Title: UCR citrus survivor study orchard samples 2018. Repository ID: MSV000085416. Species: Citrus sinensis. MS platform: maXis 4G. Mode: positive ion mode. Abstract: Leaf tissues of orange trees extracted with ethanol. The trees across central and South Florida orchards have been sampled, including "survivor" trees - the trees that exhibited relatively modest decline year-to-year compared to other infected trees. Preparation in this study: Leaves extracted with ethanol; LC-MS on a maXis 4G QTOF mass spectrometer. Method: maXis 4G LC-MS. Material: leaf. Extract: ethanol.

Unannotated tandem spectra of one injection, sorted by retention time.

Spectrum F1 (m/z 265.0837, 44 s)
| m/z | rel. int. |
|---|---|
| 85.0273 | 12 |
| 97.0698 | 15 |
| 119.0526 | 18 |
| 120.0815 | 15 |
| 122.0668 | 16 |
| 129.0152 | 15 |
| 136.0591 | 13 |
| 136.0792 | 18 |
| 145.0510 | 28 |
| 147.0482 | 20 |
| 177.0914 | 15 |
| 185.0475 | 15 |
| 190.0482 | 16 |
| 190.0890 | 12 |
| 248.0956 | 14 |
| 249.1002 | 13 |
| 260.7895 | 13 |
| 265.0833 | 100 |

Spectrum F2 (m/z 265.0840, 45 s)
| m/z | rel. int. |
|---|---|
| 83.0555 | 11 |
| 105.0577 | 12 |
| 145.1073 | 11 |
| 148.0556 | 11 |
| 163.0590 | 10 |
| 166.0856 | 11 |
| 171.0447 | 12 |
| 174.9913 | 10 |
| 180.0254 | 10 |
| 189.0547 | 10 |
| 199.9422 | 10 |
| 200.0710 | 14 |
| 223.0084 | 11 |
| 228.0894 | 12 |
| 229.0845 | 11 |
| 247.0480 | 14 |
| 255.1023 | 12 |
| 265.0828 | 100 |

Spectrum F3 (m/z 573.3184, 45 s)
| m/z | rel. int. |
|---|---|
| 81.0303 | 28 |
| 105.0354 | 7 |
| 121.0269 | 10 |
| 125.0596 | 21 |
| 143.0686 | 10 |
| 147.1145 | 9 |
| 166.0816 | 7 |
| 229.0868 | 12 |
| 239.0723 | 8 |
| 243.1734 | 48 |
| 244.1720 | 9 |
| 259.0973 | 11 |
| 285.1122 | 8 |
| 327.1580 | 24 |
| 345.2420 | 100 |
| 346.2438 | 38 |
| 349.1034 | 7 |
| 349.1406 | 80 |

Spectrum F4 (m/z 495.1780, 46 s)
| m/z | rel. int. |
|---|---|
| 120.0805 | 7 |
| 166.0856 | 8 |
| 229.0907 | 9 |
| 251.0709 | 30 |
| 252.0734 | 9 |
| 265.0851 | 100 |
| 266.0885 | 10 |
| 267.1009 | 30 |
| 269.0798 | 9 |
| 285.1047 | 4 |
| 327.1607 | 10 |

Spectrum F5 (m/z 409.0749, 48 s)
| m/z | rel. int. |
|---|---|
| 105.0327 | 17 |
| 110.0256 | 11 |
| 118.0356 | 12 |
| 120.0800 | 100 |
| 166.0864 | 85 |
| 167.0900 | 13 |
| 177.0577 | 22 |
| 178.0611 | 31 |
| 199.0369 | 18 |
| 227.1046 | 12 |
| 229.0896 | 17 |
| 233.0297 | 60 |
| 243.0638 | 24 |
| 353.0354 | 10 |
| 368.2273 | 11 |
| 391.1172 | 12 |
| 407.1569 | 33 |
| 409.0780 | 78 |

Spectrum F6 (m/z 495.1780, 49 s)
| m/z | rel. int. |
|---|---|
| 166.0889 | 4 |
| 177.0520 | 5 |
| 211.0954 | 4 |
| 251.0677 | 25 |
| 252.0699 | 5 |
| 265.0840 | 100 |
| 266.0869 | 17 |
| 267.1003 | 40 |
| 268.1057 | 6 |
| 269.0779 | 10 |
| 270.0841 | 5 |
| 285.1071 | 6 |
| 286.1104 | 5 |
| 327.1514 | 5 |

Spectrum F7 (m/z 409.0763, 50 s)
| m/z | rel. int. |
|---|---|
| 120.0811 | 32 |
| 145.0282 | 12 |
| 166.0862 | 26 |
| 177.0515 | 15 |
| 178.0606 | 11 |
| 179.0790 | 11 |
| 181.0833 | 15 |
| 189.0382 | 11 |
| 199.0367 | 15 |
| 233.0259 | 53 |
| 235.1567 | 13 |
| 245.1138 | 15 |
| 246.0958 | 12 |
| 347.0316 | 11 |
| 372.0927 | 11 |
| 407.0302 | 15 |
| 407.1552 | 66 |
| 409.0753 | 100 |

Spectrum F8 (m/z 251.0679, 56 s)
| m/z | rel. int. |
|---|---|
| 75.9799 | 2 |
| 85.0597 | 3 |
| 97.9931 | 2 |
| 105.0336 | 4 |
| 120.0830 | 2 |
| 129.0994 | 2 |
| 135.0797 | 2 |
| 137.0129 | 2 |
| 137.1402 | 2 |
| 138.0585 | 3 |
| 145.0240 | 2 |
| 179.0271 | 2 |
| 196.0750 | 2 |
| 200.0443 | 2 |
| 206.0765 | 2 |
| 211.0561 | 3 |
| 234.1144 | 2 |
| 251.0688 | 100 |

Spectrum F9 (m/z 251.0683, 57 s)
| m/z | rel. int. |
|---|---|
| 81.0355 | 4 |
| 83.0505 | 4 |
| 109.0730 | 4 |
| 118.9446 | 3 |
| 120.0817 | 6 |
| 186.0720 | 6 |
| 190.0834 | 3 |
| 193.0725 | 3 |
| 194.0209 | 4 |
| 200.0462 | 4 |
| 207.1155 | 4 |
| 208.1621 | 5 |
| 215.0515 | 4 |
| 216.0645 | 4 |
| 227.1137 | 5 |
| 233.0820 | 4 |
| 244.1101 | 4 |
| 251.0692 | 100 |

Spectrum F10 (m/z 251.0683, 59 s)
| m/z | rel. int. |
|---|---|
| 105.0321 | 3 |
| 114.9465 | 3 |
| 139.0029 | 3 |
| 141.0736 | 4 |
| 143.0258 | 3 |
| 146.0596 | 3 |
| 147.0802 | 3 |
| 148.0737 | 3 |
| 156.0826 | 4 |
| 160.0466 | 3 |
| 188.0736 | 3 |
| 193.0779 | 3 |
| 204.0535 | 3 |
| 215.0325 | 4 |
| 218.0670 | 3 |
| 230.0762 | 4 |
| 233.0912 | 3 |
| 251.0681 | 100 |

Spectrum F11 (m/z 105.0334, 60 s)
| m/z | rel. int. |
|---|---|
| 77.0386 | 9 |
| 105.0337 | 100 |

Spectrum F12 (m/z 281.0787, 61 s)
| m/z | rel. int. |
|---|---|
| 83.0489 | 14 |
| 86.0959 | 14 |
| 101.0597 | 25 |
| 106.0468 | 13 |
| 119.0504 | 16 |
| 143.0026 | 15 |
| 150.0761 | 15 |
| 151.1163 | 16 |
| 175.0660 | 15 |
| 202.8775 | 13 |
| 229.0911 | 22 |
| 238.0676 | 14 |
| 242.9585 | 14 |
| 243.1490 | 19 |
| 246.0706 | 19 |
| 247.0815 | 15 |
| 248.0476 | 14 |
| 281.0793 | 100 |

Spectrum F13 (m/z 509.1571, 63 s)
| m/z | rel. int. |
|---|---|
| 147.0495 | 8 |
| 155.0400 | 5 |
| 185.0417 | 14 |
| 188.0710 | 10 |
| 205.0972 | 5 |
| 206.1060 | 6 |
| 227.0907 | 7 |
| 229.0909 | 5 |
| 251.0705 | 43 |
| 265.0825 | 13 |
| 267.0971 | 6 |
| 269.0817 | 11 |
| 281.0780 | 100 |
| 282.0847 | 13 |
| 299.0884 | 27 |
| 345.2375 | 5 |
| 416.0875 | 6 |
| 507.1895 | 7 |

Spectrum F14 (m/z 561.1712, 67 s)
| m/z | rel. int. |
|---|---|
| 118.0654 | 5 |
| 144.0797 | 6 |
| 146.0605 | 32 |
| 159.0922 | 9 |
| 188.0707 | 100 |
| 189.0735 | 18 |
| 205.0969 | 92 |
| 206.0995 | 15 |
| 337.0508 | 6 |

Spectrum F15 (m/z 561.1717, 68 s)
| m/z | rel. int. |
|---|---|
| 118.0661 | 5 |
| 146.0596 | 23 |
| 147.0622 | 4 |
| 188.0703 | 100 |
| 189.0747 | 12 |
| 205.0982 | 83 |
| 206.1005 | 17 |
| 337.0511 | 5 |

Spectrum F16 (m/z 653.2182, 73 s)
| m/z | rel. int. |
|---|---|
| 144.0793 | 5 |
| 146.0599 | 23 |
| 188.0704 | 98 |
| 189.0741 | 12 |
| 205.0977 | 100 |
| 206.1018 | 12 |
| 337.0527 | 7 |

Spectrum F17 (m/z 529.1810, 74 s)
| m/z | rel. int. |
|---|---|
| 118.0657 | 5 |
| 144.0815 | 4 |
| 146.0597 | 27 |
| 175.0388 | 9 |
| 188.0708 | 100 |
| 189.0734 | 11 |
| 205.0974 | 95 |
| 206.1002 | 12 |
| 245.0818 | 12 |

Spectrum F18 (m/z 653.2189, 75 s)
| m/z | rel. int. |
|---|---|
| 144.0816 | 5 |
| 146.0592 | 20 |
| 188.0703 | 100 |
| 189.0749 | 9 |
| 205.0981 | 74 |
| 206.1020 | 10 |
| 337.0556 | 10 |

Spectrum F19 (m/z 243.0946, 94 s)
| m/z | rel. int. |
|---|---|
| 86.0988 | 15 |
| 115.0538 | 8 |
| 131.0495 | 73 |
| 132.0516 | 7 |
| 159.0455 | 17 |
| 172.0497 | 6 |
| 173.0607 | 15 |
| 175.0376 | 26 |
| 176.0424 | 6 |
| 187.0399 | 33 |
| 189.0557 | 100 |
| 190.0603 | 7 |
| 201.0564 | 22 |
| 202.0689 | 6 |
| 203.0681 | 8 |
| 213.0570 | 9 |
| 215.0726 | 7 |
| 227.0680 | 7 |

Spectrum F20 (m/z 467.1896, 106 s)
| m/z | rel. int. |
|---|---|
| 87.0426 | 8 |
| 121.0638 | 15 |
| 122.0682 | 8 |
| 151.0405 | 41 |
| 152.1068 | 10 |
| 174.0910 | 8 |
| 176.0712 | 80 |
| 177.0613 | 7 |
| 181.0850 | 9 |
| 190.0878 | 16 |
| 200.1081 | 7 |
| 218.1174 | 21 |
| 289.0538 | 45 |
| 290.0578 | 6 |
| 380.1692 | 15 |
| 464.1866 | 10 |
| 465.2230 | 93 |
| 467.1906 | 100 |

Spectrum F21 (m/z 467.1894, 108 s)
| m/z | rel. int. |
|---|---|
| 127.0370 | 3 |
| 145.0512 | 3 |
| 151.0399 | 6 |
| 153.1298 | 4 |
| 161.0588 | 3 |
| 161.1325 | 6 |
| 176.0727 | 15 |
| 190.0263 | 3 |
| 203.0548 | 4 |
| 203.1824 | 3 |
| 218.1205 | 4 |
| 223.0604 | 10 |
| 245.0590 | 7 |
| 288.1290 | 3 |
| 289.0524 | 45 |
| 290.0579 | 6 |
| 465.2252 | 20 |
| 467.1907 | 100 |

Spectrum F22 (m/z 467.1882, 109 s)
| m/z | rel. int. |
|---|---|
| 121.1022 | 2 |
| 133.1030 | 2 |
| 151.0388 | 2 |
| 161.1337 | 5 |
| 171.0800 | 2 |
| 177.0070 | 2 |
| 193.0475 | 3 |
| 203.1764 | 3 |
| 223.0612 | 12 |
| 229.0861 | 2 |
| 245.0648 | 7 |
| 246.0673 | 2 |
| 289.0537 | 41 |
| 290.0599 | 2 |
| 304.1924 | 5 |
| 424.3051 | 4 |
| 465.2208 | 4 |
| 467.1891 | 100 |

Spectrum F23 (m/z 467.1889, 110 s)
| m/z | rel. int. |
|---|---|
| 145.0482 | 2 |
| 147.0435 | 5 |
| 147.1198 | 3 |
| 159.1155 | 2 |
| 161.1344 | 3 |
| 167.0759 | 3 |
| 183.0634 | 3 |
| 203.1779 | 4 |
| 223.0596 | 9 |
| 229.0874 | 2 |
| 245.0648 | 4 |
| 289.0528 | 31 |
| 290.0583 | 4 |
| 304.1909 | 10 |
| 464.2347 | 3 |
| 464.2796 | 2 |
| 465.2161 | 3 |
| 467.1895 | 100 |

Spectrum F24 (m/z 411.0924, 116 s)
| m/z | rel. int. |
|---|---|
| 105.0182 | 5 |
| 109.0292 | 5 |
| 127.0391 | 5 |
| 145.0508 | 5 |
| 163.0390 | 100 |
| 164.0418 | 11 |
| 229.0883 | 6 |
| 231.0518 | 5 |
| 252.1226 | 7 |
| 409.1107 | 15 |
| 411.0939 | 4 |

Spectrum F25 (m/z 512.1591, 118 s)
| m/z | rel. int. |
|---|---|
| 159.0445 | 5 |
| 175.0392 | 15 |
| 187.0394 | 7 |
| 229.0859 | 100 |
| 230.0903 | 15 |
| 281.0787 | 7 |
| 391.1394 | 11 |
| 510.1940 | 5 |

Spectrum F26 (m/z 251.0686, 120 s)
| m/z | rel. int. |
|---|---|
| 85.0334 | 7 |
| 105.0708 | 10 |
| 122.1089 | 9 |
| 128.0430 | 7 |
| 128.0639 | 7 |
| 147.1216 | 7 |
| 183.9932 | 7 |
| 189.0564 | 8 |
| 190.1593 | 7 |
| 191.0268 | 8 |
| 195.0735 | 7 |
| 206.0822 | 17 |
| 228.0594 | 8 |
| 232.7580 | 8 |
| 235.1720 | 11 |
| 236.1729 | 9 |
| 241.0735 | 8 |
| 251.0692 | 100 |

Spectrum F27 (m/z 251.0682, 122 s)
| m/z | rel. int. |
|---|---|
| 81.0732 | 8 |
| 95.0436 | 7 |
| 101.0620 | 11 |
| 120.0791 | 12 |
| 132.1077 | 7 |
| 157.1094 | 9 |
| 159.0801 | 15 |
| 168.0965 | 8 |
| 177.0547 | 17 |
| 183.1140 | 7 |
| 189.0493 | 8 |
| 190.9253 | 7 |
| 219.0918 | 9 |
| 231.1047 | 17 |
| 232.0453 | 10 |
| 232.0624 | 8 |
| 235.1340 | 7 |
| 251.0682 | 100 |

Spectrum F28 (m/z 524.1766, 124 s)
| m/z | rel. int. |
|---|---|
| 121.0285 | 8 |
| 175.0383 | 13 |
| 204.0653 | 38 |
| 207.0666 | 9 |
| 209.1529 | 10 |
| 223.0970 | 14 |
| 226.0885 | 15 |
| 228.0681 | 9 |
| 229.0839 | 9 |
| 245.0810 | 20 |
| 258.1134 | 77 |
| 259.1159 | 14 |
| 265.0828 | 13 |
| 276.1232 | 60 |
| 277.1269 | 12 |
| 281.0809 | 10 |
| 522.2310 | 16 |
| 524.1771 | 100 |

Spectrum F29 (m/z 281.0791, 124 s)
| m/z | rel. int. |
|---|---|
| 89.0026 | 62 |
| 109.1018 | 59 |
| 121.0300 | 62 |
| 124.9979 | 57 |
| 151.1165 | 55 |
| 158.9927 | 77 |
| 160.0769 | 64 |
| 165.0857 | 66 |
| 200.0671 | 66 |
| 211.0677 | 76 |
| 215.0898 | 65 |
| 219.0148 | 84 |
| 223.0953 | 100 |
| 234.0838 | 59 |
| 256.0634 | 67 |
| 263.0708 | 95 |
| 272.1148 | 86 |
| 275.0190 | 57 |

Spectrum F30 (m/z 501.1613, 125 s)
| m/z | rel. int. |
|---|---|
| 85.0281 | 15 |
| 127.0379 | 8 |
| 181.0885 | 9 |
| 193.0496 | 100 |
| 194.0519 | 16 |
| 207.0660 | 12 |
| 214.1233 | 13 |
| 229.0844 | 13 |
| 243.1028 | 9 |
| 245.0688 | 8 |
| 248.1254 | 10 |
| 250.0717 | 8 |
| 259.0980 | 41 |
| 311.1421 | 14 |
| 338.1961 | 15 |
| 339.1336 | 16 |
| 498.1758 | 10 |
| 499.1749 | 11 |

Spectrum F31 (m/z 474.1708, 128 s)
| m/z | rel. int. |
|---|---|
| 126.0244 | 13 |
| 127.0331 | 25 |
| 175.0399 | 5 |
| 177.0552 | 16 |
| 185.0986 | 80 |
| 186.1060 | 20 |
| 187.0952 | 5 |
| 203.0699 | 22 |
| 225.1501 | 4 |
| 229.0868 | 7 |
| 371.1124 | 4 |
| 430.1809 | 100 |
| 431.1853 | 26 |
| 432.1798 | 7 |
| 474.1701 | 42 |

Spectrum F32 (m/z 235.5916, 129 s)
| m/z | rel. int. |
|---|---|
| 126.0247 | 28 |
| 127.0318 | 39 |
| 153.0694 | 14 |
| 155.0854 | 44 |
| 165.0697 | 13 |
| 168.0570 | 11 |
| 170.0740 | 20 |
| 175.0387 | 13 |
| 183.0805 | 40 |
| 185.0979 | 100 |
| 186.1057 | 47 |
| 203.0708 | 49 |
| 204.0758 | 12 |
| 211.0767 | 64 |
| 212.0796 | 16 |
| 227.0685 | 25 |
| 229.0908 | 25 |
| 230.0971 | 36 |

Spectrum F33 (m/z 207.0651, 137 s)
| m/z | rel. int. |
|---|---|
| 91.0529 | 14 |
| 119.0498 | 31 |
| 121.0699 | 6 |
| 132.0210 | 9 |
| 133.0229 | 5 |
| 136.0502 | 15 |
| 147.0443 | 70 |
| 148.0513 | 5 |
| 149.0579 | 7 |
| 150.0280 | 6 |
| 157.0404 | 7 |
| 162.0253 | 5 |
| 175.0400 | 78 |
| 176.0413 | 16 |
| 179.0754 | 9 |
| 180.0745 | 8 |
| 205.0497 | 8 |
| 207.0668 | 100 |

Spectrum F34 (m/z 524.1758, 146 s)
| m/z | rel. int. |
|---|---|
| 145.0514 | 9 |
| 161.1342 | 6 |
| 177.0553 | 7 |
| 204.0650 | 39 |
| 207.0676 | 7 |
| 213.0900 | 8 |
| 221.0810 | 6 |
| 226.0874 | 9 |
| 234.1136 | 6 |
| 258.1147 | 46 |
| 265.0858 | 10 |
| 276.1232 | 70 |
| 277.1291 | 12 |
| 281.0739 | 7 |
| 292.0603 | 13 |
| 293.0598 | 10 |
| 522.2060 | 6 |
| 524.1772 | 100 |

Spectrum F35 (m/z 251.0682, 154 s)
| m/z | rel. int. |
|---|---|
| 98.9782 | 13 |
| 105.0669 | 13 |
| 116.9834 | 8 |
| 143.1233 | 9 |
| 145.0986 | 12 |
| 147.1157 | 15 |
| 155.0082 | 8 |
| 158.9984 | 10 |
| 166.0483 | 17 |
| 189.1233 | 8 |
| 201.1741 | 9 |
| 220.0676 | 10 |
| 220.1031 | 9 |
| 231.0638 | 8 |
| 238.0724 | 16 |
| 245.0016 | 8 |
| 249.1031 | 9 |
| 251.0676 | 100 |

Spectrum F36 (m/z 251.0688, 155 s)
| m/z | rel. int. |
|---|---|
| 86.0292 | 6 |
| 120.0456 | 6 |
| 121.1013 | 7 |
| 130.0666 | 7 |
| 158.9946 | 10 |
| 187.1542 | 6 |
| 189.0614 | 6 |
| 195.0684 | 11 |
| 200.0764 | 9 |
| 217.1215 | 8 |
| 218.0802 | 6 |
| 220.1095 | 8 |
| 224.1131 | 6 |
| 229.0744 | 12 |
| 233.1519 | 10 |
| 238.0822 | 67 |
| 238.1149 | 9 |
| 251.0687 | 100 |

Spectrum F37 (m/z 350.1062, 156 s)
| m/z | rel. int. |
|---|---|
| 175.0391 | 17 |
| 187.0393 | 8 |
| 229.0866 | 100 |
| 230.0896 | 13 |
| 348.2746 | 6 |

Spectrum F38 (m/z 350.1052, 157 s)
| m/z | rel. int. |
|---|---|
| 175.0391 | 24 |
| 187.0379 | 10 |
| 229.0859 | 100 |
| 230.0888 | 9 |
| 348.2740 | 10 |

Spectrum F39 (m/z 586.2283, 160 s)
| m/z | rel. int. |
|---|---|
| 119.0509 | 9 |
| 147.0448 | 21 |
| 174.0900 | 13 |
| 175.0394 | 57 |
| 200.1100 | 10 |
| 207.0650 | 100 |
| 208.0660 | 6 |
| 218.1181 | 35 |
| 223.0960 | 8 |
| 229.0476 | 8 |
| 327.1624 | 8 |
| 369.1242 | 7 |
| 380.1696 | 50 |
| 381.1753 | 18 |
| 583.2004 | 17 |
| 583.2663 | 7 |
| 584.2078 | 10 |
| 586.2264 | 72 |

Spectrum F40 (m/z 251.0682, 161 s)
| m/z | rel. int. |
|---|---|
| 86.0970 | 7 |
| 117.0656 | 7 |
| 119.0872 | 7 |
| 121.0286 | 7 |
| 132.0110 | 14 |
| 132.9585 | 7 |
| 133.0992 | 7 |
| 144.0581 | 7 |
| 168.0645 | 6 |
| 171.0792 | 9 |
| 176.1144 | 13 |
| 177.0840 | 7 |
| 195.0716 | 13 |
| 230.0388 | 9 |
| 232.0555 | 7 |
| 235.1058 | 10 |
| 235.1660 | 12 |
| 251.0677 | 100 |

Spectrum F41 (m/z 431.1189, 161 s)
| m/z | rel. int. |
|---|---|
| 85.0274 | 4 |
| 121.0301 | 4 |
| 145.0508 | 7 |
| 165.0563 | 12 |
| 183.0648 | 100 |
| 184.0689 | 8 |
| 345.1557 | 5 |
| 429.1132 | 12 |

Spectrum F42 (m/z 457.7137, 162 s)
| m/z | rel. int. |
|---|---|
| 180.0436 | 11 |
| 183.0301 | 5 |
| 195.0645 | 15 |
| 213.0765 | 100 |
| 226.1164 | 4 |
| 229.0865 | 29 |
| 230.0901 | 5 |
| 241.1007 | 5 |
| 344.1492 | 4 |
| 369.1550 | 7 |
| 379.6675 | 6 |
| 408.1837 | 5 |
| 408.6852 | 5 |
| 455.1879 | 13 |

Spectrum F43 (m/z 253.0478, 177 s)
| m/z | rel. int. |
|---|---|
| 79.0536 | 15 |
| 133.0399 | 10 |
| 159.1177 | 9 |
| 171.0295 | 11 |
| 175.0452 | 11 |
| 175.1740 | 15 |
| 176.0861 | 11 |
| 176.1182 | 11 |
| 187.0608 | 13 |
| 195.0985 | 14 |
| 209.1501 | 13 |
| 213.1911 | 11 |
| 217.1629 | 19 |
| 219.0637 | 12 |
| 228.0724 | 10 |
| 237.0805 | 11 |
| 248.9869 | 14 |
| 253.0490 | 100 |

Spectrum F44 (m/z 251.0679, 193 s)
| m/z | rel. int. |
|---|---|
| 107.0480 | 13 |
| 109.0665 | 16 |
| 111.0097 | 13 |
| 128.0411 | 14 |
| 142.0782 | 13 |
| 147.0737 | 18 |
| 165.0947 | 17 |
| 166.0123 | 15 |
| 166.0508 | 13 |
| 179.0677 | 13 |
| 187.0063 | 14 |
| 206.0708 | 16 |
| 216.0674 | 13 |
| 231.0490 | 15 |
| 233.1125 | 13 |
| 236.0315 | 13 |
| 249.1084 | 17 |
| 251.0717 | 100 |

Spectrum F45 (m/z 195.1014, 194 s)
| m/z | rel. int. |
|---|---|
| 91.0535 | 5 |
| 103.0536 | 11 |
| 107.0473 | 16 |
| 135.0802 | 14 |
| 139.0379 | 32 |
| 154.0623 | 100 |
| 155.0653 | 10 |
| 161.0352 | 5 |
| 163.0757 | 68 |
| 164.0797 | 8 |
| 167.0697 | 5 |
| 195.1013 | 45 |

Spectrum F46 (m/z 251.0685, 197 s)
| m/z | rel. int. |
|---|---|
| 105.0309 | 9 |
| 109.0661 | 16 |
| 109.1023 | 9 |
| 111.0092 | 10 |
| 121.0240 | 12 |
| 152.0592 | 15 |
| 163.1524 | 11 |
| 166.0297 | 12 |
| 169.0668 | 13 |
| 190.0933 | 11 |
| 193.0325 | 11 |
| 193.0771 | 12 |
| 215.1087 | 28 |
| 231.1375 | 12 |
| 234.1313 | 11 |
| 235.1311 | 9 |
| 235.1677 | 10 |
| 251.0679 | 100 |

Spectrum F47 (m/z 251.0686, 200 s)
| m/z | rel. int. |
|---|---|
| 121.0281 | 19 |
| 128.0612 | 11 |
| 151.0599 | 15 |
| 159.1182 | 10 |
| 166.0479 | 21 |
| 167.0888 | 13 |
| 173.0779 | 14 |
| 189.1631 | 11 |
| 206.1937 | 10 |
| 207.1013 | 12 |
| 209.0859 | 11 |
| 222.0554 | 16 |
| 231.1398 | 10 |
| 232.1061 | 16 |
| 234.1550 | 11 |
| 243.1460 | 11 |
| 246.0263 | 12 |
| 251.0685 | 100 |

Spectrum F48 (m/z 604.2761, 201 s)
| m/z | rel. int. |
|---|---|
| 173.0850 | 8 |
| 200.0701 | 21 |
| 201.0752 | 4 |
| 207.0678 | 6 |
| 218.0817 | 45 |
| 219.0841 | 9 |
| 227.0300 | 5 |
| 260.0923 | 5 |
| 313.0668 | 3 |
| 315.0820 | 3 |
| 320.1117 | 4 |
| 344.1129 | 26 |
| 345.1173 | 4 |
| 345.2382 | 7 |
| 349.1414 | 4 |
| 362.1219 | 15 |
| 380.1363 | 14 |
| 604.2759 | 100 |

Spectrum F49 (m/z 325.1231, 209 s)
| m/z | rel. int. |
|---|---|
| 134.0602 | 12 |
| 194.0708 | 4 |
| 201.0530 | 6 |
| 222.0650 | 3 |
| 233.0603 | 6 |
| 239.0724 | 3 |
| 241.0486 | 4 |
| 249.0535 | 4 |
| 250.0612 | 4 |
| 265.0835 | 36 |
| 266.0886 | 4 |
| 271.0957 | 4 |
| 285.1098 | 4 |
| 292.0735 | 4 |
| 293.0782 | 4 |
| 297.1129 | 6 |
| 307.0968 | 6 |
| 325.1255 | 100 |

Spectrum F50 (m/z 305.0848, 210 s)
| m/z | rel. int. |
|---|---|
| 99.0423 | 9 |
| 131.0494 | 18 |
| 159.0456 | 16 |
| 175.0377 | 18 |
| 178.0121 | 7 |
| 182.9978 | 7 |
| 187.0384 | 12 |
| 189.0546 | 33 |
| 190.0580 | 7 |
| 199.0333 | 8 |
| 201.0555 | 30 |
| 212.0791 | 7 |
| 215.0770 | 7 |
| 243.1032 | 100 |
| 244.1065 | 13 |
| 272.0563 | 7 |
| 287.0768 | 12 |
| 303.1678 | 8 |

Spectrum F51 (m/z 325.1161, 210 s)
| m/z | rel. int. |
|---|---|
| 128.0603 | 29 |
| 134.0598 | 91 |
| 191.0343 | 19 |
| 199.0770 | 22 |
| 217.0552 | 24 |
| 239.0691 | 78 |
| 241.0511 | 42 |
| 245.0816 | 56 |
| 253.0830 | 20 |
| 255.0649 | 19 |
| 259.0986 | 24 |
| 265.0828 | 100 |
| 271.0964 | 23 |
| 271.1128 | 19 |
| 285.1107 | 32 |
| 297.1128 | 52 |
| 307.0958 | 28 |
| 323.1464 | 21 |

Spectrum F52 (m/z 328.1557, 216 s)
| m/z | rel. int. |
|---|---|
| 121.0659 | 17 |
| 145.0304 | 19 |
| 177.0551 | 26 |
| 178.0586 | 9 |
| 178.0824 | 7 |
| 211.0743 | 7 |
| 213.0556 | 12 |
| 239.0701 | 25 |
| 240.0773 | 11 |
| 241.0532 | 9 |
| 255.0641 | 14 |
| 259.0957 | 12 |
| 271.0963 | 17 |
| 272.0536 | 10 |
| 272.1021 | 7 |
| 285.1131 | 12 |
| 297.1150 | 15 |
| 328.1580 | 100 |

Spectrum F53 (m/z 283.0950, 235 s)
| m/z | rel. int. |
|---|---|
| 105.0299 | 4 |
| 107.0835 | 3 |
| 120.0428 | 4 |
| 156.0809 | 19 |
| 159.1194 | 4 |
| 175.0413 | 4 |
| 177.1587 | 4 |
| 198.0939 | 3 |
| 200.1055 | 4 |
| 205.1224 | 6 |
| 220.1862 | 5 |
| 228.0978 | 7 |
| 241.9611 | 4 |
| 243.0219 | 4 |
| 247.2440 | 3 |
| 265.1617 | 5 |
| 281.0828 | 10 |
| 283.0946 | 100 |

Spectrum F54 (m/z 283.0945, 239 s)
| m/z | rel. int. |
|---|---|
| 180.0799 | 3 |
| 181.0880 | 6 |
| 184.1114 | 2 |
| 196.1124 | 31 |
| 197.1164 | 3 |
| 210.1275 | 2 |
| 224.1074 | 2 |
| 226.1231 | 2 |
| 238.1597 | 1 |
| 253.0865 | 5 |
| 266.1529 | 2 |
| 283.0943 | 100 |

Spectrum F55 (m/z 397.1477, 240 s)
| m/z | rel. int. |
|---|---|
| 123.1180 | 1 |
| 138.1205 | 1 |
| 181.1000 | 2 |
| 185.0935 | 1 |
| 186.0993 | 1 |
| 234.1080 | 1 |
| 266.0672 | 1 |
| 273.1110 | 1 |
| 277.1034 | 1 |
| 306.1542 | 1 |
| 325.1261 | 26 |
| 326.1381 | 3 |
| 334.1147 | 1 |
| 361.1626 | 2 |
| 379.1522 | 2 |
| 381.0759 | 1 |
| 381.2112 | 1 |
| 397.1476 | 100 |

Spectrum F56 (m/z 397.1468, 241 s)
| m/z | rel. int. |
|---|---|
| 133.0649 | 5 |
| 134.0619 | 6 |
| 151.0533 | 5 |
| 151.9742 | 4 |
| 177.1310 | 4 |
| 205.0563 | 5 |
| 211.1306 | 4 |
| 237.1950 | 4 |
| 258.1212 | 4 |
| 272.0591 | 5 |
| 296.2194 | 7 |
| 325.1242 | 39 |
| 326.1293 | 8 |
| 336.1756 | 5 |
| 337.7796 | 5 |
| 373.0601 | 5 |
| 392.8297 | 4 |
| 397.1468 | 100 |

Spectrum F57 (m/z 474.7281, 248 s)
| m/z | rel. int. |
|---|---|
| 229.0852 | 3 |
| 251.0658 | 2 |
| 251.1154 | 2 |
| 311.1282 | 2 |
| 395.6888 | 2 |
| 412.7069 | 2 |
| 445.7158 | 2 |
| 452.2247 | 3 |
| 452.7289 | 2 |
| 459.7234 | 6 |
| 460.2280 | 2 |
| 460.7258 | 4 |
| 465.7267 | 19 |
| 466.2249 | 3 |
| 466.7253 | 2 |
| 467.7396 | 2 |
| 473.2112 | 2 |
| 474.7292 | 100 |

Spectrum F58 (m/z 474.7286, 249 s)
| m/z | rel. int. |
|---|---|
| 177.1020 | 4 |
| 189.0786 | 3 |
| 195.1140 | 4 |
| 219.0828 | 4 |
| 278.0787 | 3 |
| 282.1450 | 7 |
| 395.6798 | 6 |
| 397.2010 | 4 |
| 403.1785 | 3 |
| 411.1922 | 4 |
| 411.2191 | 5 |
| 451.7301 | 5 |
| 460.7271 | 6 |
| 465.7218 | 13 |
| 466.2215 | 12 |
| 466.7233 | 4 |
| 467.7258 | 4 |
| 474.7290 | 100 |

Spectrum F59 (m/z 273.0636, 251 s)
| m/z | rel. int. |
|---|---|
| 160.0766 | 3 |
| 174.0560 | 3 |
| 184.0431 | 7 |
| 186.0564 | 3 |
| 199.0589 | 4 |
| 202.0479 | 5 |
| 202.0902 | 4 |
| 211.0631 | 3 |
| 216.0649 | 12 |
| 217.0679 | 4 |
| 219.0296 | 14 |
| 226.0860 | 3 |
| 230.0438 | 11 |
| 231.0408 | 4 |
| 239.0585 | 4 |
| 244.0596 | 6 |
| 245.0709 | 10 |
| 273.0638 | 100 |

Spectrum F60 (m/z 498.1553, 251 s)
| m/z | rel. int. |
|---|---|
| 181.0468 | 5 |
| 186.0903 | 5 |
| 200.0706 | 6 |
| 201.0917 | 7 |
| 227.0587 | 10 |
| 242.0806 | 100 |
| 243.0851 | 15 |
| 244.1355 | 5 |
| 251.0606 | 5 |
| 270.0759 | 43 |
| 271.0823 | 10 |
| 288.0977 | 9 |
| 304.0966 | 5 |
| 306.1122 | 12 |
| 379.1185 | 5 |
| 405.1074 | 5 |
| 416.0824 | 5 |
| 498.1560 | 94 |

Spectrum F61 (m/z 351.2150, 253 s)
| m/z | rel. int. |
|---|---|
| 127.0332 | 6 |
| 133.0602 | 7 |
| 145.0611 | 6 |
| 195.0594 | 9 |
| 250.1209 | 6 |
| 252.0671 | 6 |
| 258.0414 | 6 |
| 266.0411 | 6 |
| 268.0933 | 6 |
| 275.0825 | 6 |
| 281.0682 | 7 |
| 282.0709 | 7 |
| 290.1457 | 7 |
| 296.0929 | 9 |
| 310.1094 | 6 |
| 349.1431 | 31 |
| 349.1964 | 17 |
| 351.2127 | 100 |

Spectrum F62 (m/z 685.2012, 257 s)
| m/z | rel. int. |
|---|---|
| 339.0719 | 13 |
| 354.0959 | 100 |
| 355.0995 | 20 |

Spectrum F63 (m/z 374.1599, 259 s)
| m/z | rel. int. |
|---|---|
| 257.0653 | 4 |
| 285.0636 | 50 |
| 286.0663 | 11 |
| 300.0867 | 100 |
| 301.0883 | 17 |
| 356.1480 | 16 |
| 357.1492 | 5 |
| 372.1454 | 8 |
| 374.1610 | 18 |

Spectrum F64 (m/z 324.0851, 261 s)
| m/z | rel. int. |
|---|---|
| 183.0864 | 4 |
| 189.0600 | 6 |
| 239.0695 | 7 |
| 256.0708 | 4 |
| 259.0963 | 3 |
| 264.0682 | 3 |
| 271.0938 | 9 |
| 281.0802 | 12 |
| 284.0984 | 4 |
| 285.1112 | 4 |
| 287.1261 | 4 |
| 294.1103 | 4 |
| 297.1199 | 7 |
| 307.0852 | 9 |
| 309.0598 | 10 |
| 310.0623 | 4 |
| 322.1073 | 24 |
| 324.0864 | 100 |

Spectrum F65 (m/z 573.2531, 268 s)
| m/z | rel. int. |
|---|---|
| 81.0339 | 6 |
| 95.0876 | 9 |
| 175.0394 | 10 |
| 207.0692 | 7 |
| 243.1722 | 7 |
| 273.1041 | 5 |
| 273.1458 | 9 |
| 274.0594 | 6 |
| 324.1572 | 7 |
| 343.1330 | 8 |
| 345.2416 | 22 |
| 346.2434 | 6 |
| 349.1462 | 14 |
| 570.2857 | 5 |
| 571.1556 | 13 |
| 571.2422 | 6 |
| 571.3564 | 5 |
| 573.2535 | 100 |

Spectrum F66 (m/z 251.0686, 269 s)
| m/z | rel. int. |
|---|---|
| 107.0482 | 18 |
| 131.0492 | 16 |
| 134.0604 | 10 |
| 145.0655 | 10 |
| 145.1051 | 11 |
| 147.1159 | 17 |
| 148.0807 | 10 |
| 158.0566 | 10 |
| 159.0925 | 14 |
| 165.1239 | 12 |
| 166.0892 | 40 |
| 167.0890 | 17 |
| 173.1049 | 14 |
| 176.0711 | 17 |
| 204.0074 | 14 |
| 232.1298 | 25 |
| 233.1460 | 11 |
| 251.0705 | 100 |

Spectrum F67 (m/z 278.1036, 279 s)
| m/z | rel. int. |
|---|---|
| 95.0517 | 5 |
| 113.0596 | 12 |
| 121.0285 | 22 |
| 166.0511 | 100 |
| 201.0808 | 5 |
| 278.1060 | 14 |

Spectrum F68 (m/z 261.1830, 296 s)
| m/z | rel. int. |
|---|---|
| 121.0669 | 2 |
| 131.0465 | 2 |
| 178.0590 | 2 |
| 188.0763 | 1 |
| 189.0564 | 5 |
| 199.1059 | 1 |
| 205.0492 | 3 |
| 206.0497 | 3 |
| 218.0578 | 2 |
| 228.0732 | 2 |
| 229.0502 | 3 |
| 230.0485 | 2 |
| 231.1184 | 1 |
| 242.0996 | 1 |
| 243.0771 | 2 |
| 243.1001 | 4 |
| 259.0968 | 11 |
| 261.1837 | 100 |

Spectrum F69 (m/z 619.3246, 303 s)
| m/z | rel. int. |
|---|---|
| 81.0304 | 17 |
| 125.0553 | 13 |
| 183.0812 | 10 |
| 227.0332 | 6 |
| 259.0945 | 15 |
| 259.1657 | 64 |
| 260.1736 | 11 |
| 261.1061 | 6 |
| 281.0786 | 100 |
| 282.0847 | 18 |
| 283.0916 | 22 |
| 285.1104 | 8 |
| 299.0830 | 9 |
| 327.1242 | 9 |
| 345.1319 | 11 |
| 361.2365 | 90 |
| 362.2393 | 27 |
| 617.3331 | 6 |

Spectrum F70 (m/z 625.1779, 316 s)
| m/z | rel. int. |
|---|---|
| 244.0574 | 4 |
| 258.0746 | 14 |
| 269.0672 | 9 |
| 286.0717 | 6 |
| 287.0796 | 13 |
| 302.1025 | 100 |
| 303.1024 | 12 |
| 324.0827 | 27 |
| 325.0886 | 5 |

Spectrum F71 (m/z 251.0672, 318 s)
| m/z | rel. int. |
|---|---|
| 108.0537 | 1 |
| 161.0579 | 1 |
| 189.0061 | 1 |
| 200.1164 | 1 |
| 203.1045 | 1 |
| 216.1132 | 1 |
| 217.1150 | 1 |
| 232.1452 | 2 |
| 233.0785 | 1 |
| 251.0676 | 100 |

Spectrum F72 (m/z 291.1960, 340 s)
| m/z | rel. int. |
|---|---|
| 85.0651 | 8 |
| 175.0386 | 5 |
| 185.0611 | 5 |
| 189.1270 | 13 |
| 207.1393 | 24 |
| 208.1418 | 6 |
| 211.0739 | 4 |
| 220.0372 | 6 |
| 229.0859 | 12 |
| 230.0904 | 6 |
| 251.0681 | 100 |
| 252.0730 | 8 |
| 266.0659 | 9 |
| 267.0826 | 4 |
| 269.0799 | 23 |
| 275.0771 | 10 |
| 281.0754 | 4 |
| 291.1960 | 47 |

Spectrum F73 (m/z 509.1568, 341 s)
| m/z | rel. int. |
|---|---|
| 227.0301 | 5 |
| 229.0860 | 5 |
| 251.0677 | 54 |
| 252.0710 | 8 |
| 259.0981 | 7 |
| 269.0785 | 10 |
| 281.0785 | 100 |
| 282.0811 | 15 |
| 299.0900 | 22 |
| 300.0929 | 5 |
| 386.1068 | 5 |
| 401.1118 | 9 |
| 509.1568 | 13 |

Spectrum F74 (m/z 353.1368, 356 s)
| m/z | rel. int. |
|---|---|
| 235.1688 | 1 |
| 240.0980 | 2 |
| 242.0481 | 2 |
| 266.0620 | 1 |
| 266.1031 | 2 |
| 267.1043 | 2 |
| 272.0975 | 1 |
| 280.0520 | 2 |
| 282.0487 | 2 |
| 284.0528 | 1 |
| 285.0641 | 4 |
| 298.0732 | 4 |
| 300.0863 | 11 |
| 306.0761 | 2 |
| 321.1001 | 1 |
| 336.1253 | 3 |
| 351.1628 | 1 |
| 353.1376 | 100 |
